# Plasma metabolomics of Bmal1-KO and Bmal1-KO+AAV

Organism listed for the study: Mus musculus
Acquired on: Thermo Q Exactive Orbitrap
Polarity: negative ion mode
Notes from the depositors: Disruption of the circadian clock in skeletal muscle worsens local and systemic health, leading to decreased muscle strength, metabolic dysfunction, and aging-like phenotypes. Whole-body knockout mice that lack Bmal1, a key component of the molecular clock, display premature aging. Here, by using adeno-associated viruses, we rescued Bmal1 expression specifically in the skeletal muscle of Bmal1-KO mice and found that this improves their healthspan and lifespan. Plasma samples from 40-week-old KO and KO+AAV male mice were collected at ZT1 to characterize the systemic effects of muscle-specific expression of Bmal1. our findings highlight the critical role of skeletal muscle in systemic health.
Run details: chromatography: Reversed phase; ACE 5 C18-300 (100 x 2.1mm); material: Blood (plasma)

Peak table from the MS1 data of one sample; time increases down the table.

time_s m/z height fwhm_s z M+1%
40 110.970 3.6e5 2 - -
40 312.943 1.8e5 1 - -
40 157.011 1.4e5 3 - -
40 394.891 1.3e5 3 - -
40 846.840 9.8e4 1 - -
41 718.854 6.0e5 2 - -
41 786.841 4.6e5 2 1 23
41 702.876 4.2e5 2 1 29
41 854.828 3.1e5 2 1 21
41 770.865 2.6e5 2 1 25
41 922.815 2.3e5 2 1 28
41 530.866 1.9e5 3 - -
41 838.852 1.8e5 1 - -
41 891.830 1.6e5 2 - -
41 462.879 1.5e5 2 - -
41 906.839 1.3e5 2 - -
41 990.802 1.1e5 1 - -
41 974.827 8.7e4 1 - -
41 598.854 2.2e5 2 1 10
41 755.855 2.0e5 2 - -
41 823.844 1.9e5 2 - -
41 666.841 1.9e5 3 1 12
41 734.826 1.7e5 2 - -
41 721.863 1.5e5 2 1 39
41 815.855 1.1e5 1 1 48
41 870.803 9.3e4 2 - -
41 268.952 8.6e4 2 - -
41 156.975 5.1e5 3 - -
41 789.848 1.9e5 2 1 37
41 857.836 1.6e5 2 1 41
41 759.367 1.1e5 2 - -
41 933.810 1.0e5 2 - -
41 967.803 9.1e4 2 - -
41 899.817 1.3e5 2 2 61
41 925.824 1.1e5 2 - -
41 849.849 1.1e5 2 - -
41 835.839 1.1e5 2 - -
42 996.820 2.2e5 2 - -
42 962.830 1.7e5 1 - -
42 937.321 1.0e5 2 2 77
42 314.932 4.9e5 2 - -
42 246.945 4.0e5 3 - -
42 758.868 3.9e5 2 1 16
42 698.864 2.8e5 2 1 18
42 797.838 2.1e5 2 - -
42 801.348 1.8e5 2 2 72
42 382.920 1.5e5 2 - -
42 831.830 1.4e5 2 - -
42 450.905 1.3e5 2 - -
42 733.360 1.3e5 1 - -
42 380.904 1.2e5 2 - -
42 729.849 1.1e5 2 - -
42 518.892 1.0e5 2 - -
42 959.817 9.5e4 2 - -
42 971.316 8.8e4 1 2 85
42 928.834 6.8e5 2 1 23
42 944.807 6.3e5 2 1 22
42 620.844 6.3e5 2 1 12
42 800.847 6.1e5 1 - -
42 688.832 5.5e5 2 1 16
42 732.859 5.0e5 1 - -
42 868.833 4.6e5 1 1 20
42 824.804 4.6e5 2 1 22
42 902.826 4.2e5 2 1 21
42 774.841 4.1e5 1 1 21
42 826.856 3.9e5 2 1 14
42 842.828 3.8e5 2 1 33
42 936.821 2.9e5 2 1 27
42 894.847 2.6e5 2 - -
42 690.880 2.5e5 2 - -
42 970.815 2.4e5 1 1 30
42 960.781 2.4e5 2 1 24
42 348.895 2.0e5 2 - -
42 767.353 2.0e5 1 2 59
42 869.336 1.9e5 1 - -
42 706.853 1.7e5 1 - -
42 793.361 1.6e5 2 - -
42 865.823 1.3e5 2 - -
42 802.814 1.3e5 2 - -
42 664.872 1.2e5 2 - -
42 827.355 1.2e5 2 - -
42 861.347 1.1e5 2 - -
42 877.321 1.1e5 1 - -
42 586.880 1.0e5 2 - -
42 895.342 8.8e4 2 - -
42 834.839 6.6e5 2 - -
42 552.857 6.3e5 2 1 11
42 766.852 6.0e5 2 1 19
42 756.819 5.2e5 2 1 28
42 484.870 5.0e5 2 - -
42 196.947 4.0e5 2 - -
42 910.815 3.7e5 1 1 28
42 892.792 3.2e5 1 1 24
42 322.904 3.0e5 1 - -
42 416.883 2.9e5 2 - -
42 978.801 2.3e5 1 1 29
42 835.340 1.9e5 2 - -
42 390.892 1.6e5 1 - -
42 884.807 1.4e5 1 1 54
42 952.794 1.2e5 1 - -
42 763.842 1.2e5 2 - -
42 725.374 1.1e5 2 - -
42 911.315 1.0e5 1 2 99
42 945.307 9.5e4 1 2 145
42 486.868 9.5e4 1 - -
42 130.957 9.1e4 1 - -
42 775.340 9.0e4 1 2 95
42 254.916 4.9e5 1 - -
42 186.929 4.0e5 1 - -
42 164.947 3.0e5 1 - -
42 918.801 2.5e5 1 - -
42 735.832 1.3e5 1 - -
42 816.822 1.2e5 1 - -
42 280.907 1.1e5 1 - -
42 851.815 9.2e4 1 - -
43 662.831 7.2e5 1 - -
43 782.830 6.2e5 1 1 17
43 798.806 5.1e5 1 - -
43 648.853 4.6e5 1 - -
43 596.839 4.5e5 1 - -
43 164.957 2.7e5 1 - -
43 610.819 2.4e5 1 - -
43 852.818 1.3e5 1 - -
43 976.758 9.0e4 1 - -
43 580.866 7.1e5 1 - -
43 704.814 5.7e5 1 - -
43 638.823 5.4e5 1 - -
43 460.865 4.7e5 1 - -
43 528.852 4.2e5 1 - -
43 392.877 3.6e5 1 - -
43 720.789 3.5e5 1 - -
43 772.799 3.3e5 1 - -
43 96.969 2.8e5 1 - -
43 352.911 2.5e5 1 - -
43 244.887 1.0e5 1 - -
43 254.905 7.6e5 1 - -
43 448.838 7.4e5 1 - -
43 380.851 7.1e5 1 - -
43 560.807 6.9e5 1 - -
43 516.825 6.4e5 1 - -
43 382.848 5.4e5 1 - -
43 506.796 5.3e5 1 - -
43 518.823 5.2e5 1 - -
43 574.784 5.0e5 1 - -
43 626.797 4.7e5 1 - -
43 628.795 4.6e5 1 - -
43 450.836 4.4e5 1 - -
43 324.890 4.4e5 1 - -
43 256.902 3.9e5 1 - -
43 644.768 3.9e5 1 - -
43 562.804 2.3e5 1 - -
43 284.924 2.2e5 2 - -
43 232.914 1.3e5 1 - -
43 146.946 1.1e5 1 - -
43 314.861 7.6e5 1 - -
43 358.842 7.6e5 1 - -
43 540.749 7.5e5 1 - -
43 598.708 6.4e5 1 - -
43 548.781 6.4e5 1 - -
43 498.765 6.3e5 1 - -
43 440.807 6.0e5 1 - -
43 608.736 5.5e5 1 - -
43 618.766 5.3e5 1 - -
43 484.788 5.3e5 1 - -
43 624.711 5.2e5 1 - -
43 508.793 5.2e5 1 - -
43 542.747 5.1e5 1 - -
43 566.753 5.1e5 1 - -
43 438.809 5.0e5 1 - -
43 552.775 4.5e5 1 - -
43 496.768 4.4e5 1 - -
43 426.829 4.3e5 1 - -
43 610.735 4.2e5 1 - -
43 606.740 3.9e5 1 - -
43 564.755 3.8e5 1 - -
43 666.696 3.5e5 1 - -
43 494.817 3.3e5 1 - -
43 568.749 3.1e5 1 - -
43 558.721 3.0e5 1 - -
43 164.927 2.9e5 2 - -
43 622.713 2.8e5 1 - -
43 500.763 2.7e5 1 - -
43 602.703 2.3e5 1 - -
43 684.666 2.1e5 1 - -
43 682.672 2.0e5 1 - -
43 186.918 1.6e5 1 - -
43 418.798 1.2e5 1 - -
43 342.882 1.0e5 1 - -
43 244.876 7.5e5 3 - -
43 530.721 7.3e5 1 - -
43 470.765 6.9e5 1 - -
43 474.759 6.7e5 1 - -
43 370.822 5.7e5 1 - -
43 416.801 5.5e5 1 - -
43 590.676 5.3e5 1 - -
43 430.778 5.3e5 1 - -
43 246.873 5.1e5 2 - -
43 372.819 4.9e5 1 - -
43 216.937 4.8e5 1 - -
43 532.718 4.8e5 1 - -
43 600.705 4.6e5 1 - -
43 538.752 4.4e5 1 - -
43 614.682 4.4e5 1 - -
43 556.723 4.3e5 1 - -
43 616.680 4.2e5 1 - -
43 428.780 4.2e5 1 - -
43 528.723 3.2e5 1 - -
43 648.634 3.2e5 1 - -
43 432.775 3.0e5 1 - -
43 554.727 2.9e5 1 - -
43 658.663 2.7e5 1 - -
43 672.640 2.6e5 1 - -
43 534.715 2.6e5 1 - -
43 646.638 2.5e5 1 - -
43 612.685 2.5e5 1 - -
43 674.637 2.5e5 1 - -
43 596.711 2.5e5 1 - -
43 476.755 2.2e5 1 - -
43 408.768 2.1e5 1 - -
43 656.666 2.0e5 1 - -
43 632.655 1.8e5 1 - -
43 630.656 1.5e5 1 - -
43 572.698 1.4e5 1 - -
43 492.730 1.4e5 2 - -
43 446.753 1.3e5 1 - -
43 274.895 1.3e5 1 - -
43 690.612 8.8e4 1 - -
44 406.772 7.6e5 2 - -
44 402.778 7.2e5 3 - -
44 488.736 6.9e5 1 - -
44 588.679 6.6e5 1 - -
44 606.651 6.0e5 2 - -
44 164.909 5.5e5 3 - -
44 604.653 5.3e5 2 - -
44 546.694 4.8e5 1 - -
44 490.734 4.6e5 1 - -
44 486.739 4.1e5 2 - -
44 548.692 4.0e5 1 - -
44 582.644 3.8e5 2 - -
44 524.685 3.3e5 2 - -
44 592.673 2.9e5 1 - -
44 292.852 2.9e5 2 - -
44 586.682 2.9e5 1 - -
44 608.648 2.7e5 1 - -
44 622.625 2.5e5 3 - -
44 350.810 2.4e5 2 - -
44 544.698 2.4e5 1 - -
44 550.690 2.2e5 1 - -
44 504.710 2.0e5 2 - -
44 722.569 1.7e5 1 - -
44 840.482 1.7e5 1 - -
44 680.585 1.6e5 2 - -
44 624.623 1.4e5 1 - -
44 812.479 1.4e5 2 - -
44 506.708 1.2e5 1 - -
44 156.895 1.1e5 1 - -
44 676.634 8.6e4 1 - -
44 460.737 6.7e5 2 - -
44 148.949 6.5e5 2 - -
44 360.793 6.5e5 3 - -
44 578.650 6.4e5 2 - -
44 420.749 6.3e5 3 - -
44 520.691 5.8e5 3 - -
44 522.689 5.7e5 3 - -
44 364.787 4.4e5 3 - -
44 466.727 3.4e5 2 - -
44 150.947 3.1e5 2 - -
44 140.918 3.0e5 2 - -
44 638.604 3.0e5 2 - -
44 518.693 2.9e5 2 - -
44 664.610 2.6e5 1 - -
44 804.451 2.5e5 2 - -
44 620.627 2.3e5 3 - -
44 602.657 2.2e5 1 - -
44 662.612 1.8e5 2 - -
44 802.451 1.7e5 1 - -
44 584.642 1.6e5 2 - -
44 838.485 1.6e5 1 - -
44 564.666 1.5e5 3 - -
44 666.606 1.3e5 1 - -
44 596.622 7.0e5 3 - -
44 594.624 6.8e5 3 - -
44 512.660 6.7e5 3 - -
44 568.621 6.3e5 2 - -
44 580.647 6.3e5 2 - -
44 340.781 5.9e5 3 - -
44 536.666 5.5e5 3 - -
44 422.746 4.3e5 3 - -
44 84.990 3.8e5 2 - -
44 482.702 3.4e5 3 - -
44 540.660 3.1e5 3 - -
44 178.977 2.8e5 1 - -
44 830.452 2.4e5 2 - -
44 576.652 2.4e5 2 - -
44 828.454 2.3e5 2 - -
44 130.983 2.3e5 1 - -
44 600.617 2.2e5 2 - -
44 656.577 2.0e5 2 - -
44 636.607 1.9e5 2 - -
44 640.600 1.5e5 2 - -
44 213.085 1.5e5 2 - -
44 696.562 1.4e5 1 - -
44 730.510 1.2e5 1 - -
44 542.656 1.1e5 2 - -
44 510.662 7.2e5 2 - -
44 572.616 6.2e5 3 - -
44 450.708 6.1e5 3 - -
44 538.663 5.3e5 3 - -
44 598.618 4.9e5 3 - -
44 138.921 4.3e5 2 - -
44 590.587 4.3e5 2 - -
44 398.739 4.0e5 3 - -
44 418.752 3.9e5 3 - -
44 818.431 3.3e5 2 - -
44 574.613 3.1e5 2 - -
44 508.665 2.8e5 2 - -
44 654.580 2.6e5 2 - -
44 702.511 2.5e5 2 - -
44 556.595 2.3e5 4 - -
44 846.429 2.2e5 2 - -
44 458.697 2.2e5 2 - -
44 712.540 1.9e5 2 - -
44 652.583 1.7e5 3 - -
44 648.547 1.6e5 1 - -
44 342.778 1.3e5 2 - -
44 416.711 1.3e5 1 - -
44 526.637 6.6e5 3 - -
44 514.657 4.3e5 3 - -
44 820.429 4.3e5 2 - -
44 838.397 3.5e5 2 - -
44 646.549 3.3e5 2 - -
44 534.669 2.9e5 3 - -
44 834.403 2.9e5 2 - -
44 524.641 2.8e5 2 - -
44 678.499 2.7e5 3 - -
44 474.669 2.7e5 2 - -
44 592.628 2.4e5 2 - -
44 822.425 2.4e5 2 - -
44 566.624 2.4e5 2 - -
44 622.540 2.2e5 3 - -
44 642.554 1.9e5 2 - -
44 598.572 1.9e5 2 - -
44 714.536 1.8e5 2 - -
44 556.636 1.7e5 2 - -
44 592.583 1.5e5 2 - -
44 576.609 1.2e5 1 - -
44 274.791 7.7e5 4 - -
44 528.634 7.1e5 2 - -
44 156.877 6.1e5 6 - -
44 392.749 5.5e5 3 - -
44 408.723 5.4e5 3 - -
44 428.691 4.5e5 2 - -
44 414.714 4.1e5 3 - -
44 836.401 4.1e5 2 - -
44 660.524 3.6e5 2 - -
44 606.561 3.5e5 2 - -
44 582.557 3.1e5 3 - -
44 794.420 2.9e5 3 - -
44 552.640 2.6e5 3 - -
44 438.721 2.3e5 2 - -
44 680.494 2.0e5 3 - -
44 658.526 1.8e5 2 - -
44 516.653 1.8e5 2 - -
44 672.550 1.7e5 2 - -
44 657.509 1.5e5 2 - -
45 486.650 7.3e5 2 - -
45 456.699 6.6e5 3 - -
45 604.565 6.6e5 2 - -
45 298.797 5.8e5 2 - -
45 530.631 5.3e5 3 - -
45 426.694 5.1e5 2 - -
45 618.542 4.8e5 2 - -
45 290.766 4.5e5 4 - -
45 620.542 4.4e5 3 - -
45 230.810 4.2e5 4 - -
45 542.611 4.2e5 2 - -
45 494.681 4.0e5 3 - -
45 644.552 3.9e5 2 - -
45 546.605 3.5e5 2 - -
45 852.372 3.2e5 2 - -
45 704.507 2.6e5 2 - -
45 854.370 2.4e5 2 - -
45 598.528 2.3e5 3 - -
45 626.577 2.2e5 2 - -
45 532.628 2.1e5 2 - -
45 670.556 2.1e5 2 - -
45 720.480 2.1e5 2 - -
45 850.374 2.1e5 2 - -
45 868.348 1.9e5 2 - -
45 862.403 1.8e5 2 - -
45 718.484 1.7e5 2 - -
45 878.381 1.7e5 1 - -
45 422.657 1.5e5 1 - -
45 728.515 1.5e5 2 - -
45 706.506 1.4e5 1 - -
45 484.653 6.4e5 2 - -
45 600.570 6.3e5 2 - -
45 466.682 6.0e5 2 - -
45 596.532 5.9e5 3 - -
45 308.780 5.4e5 2 - -
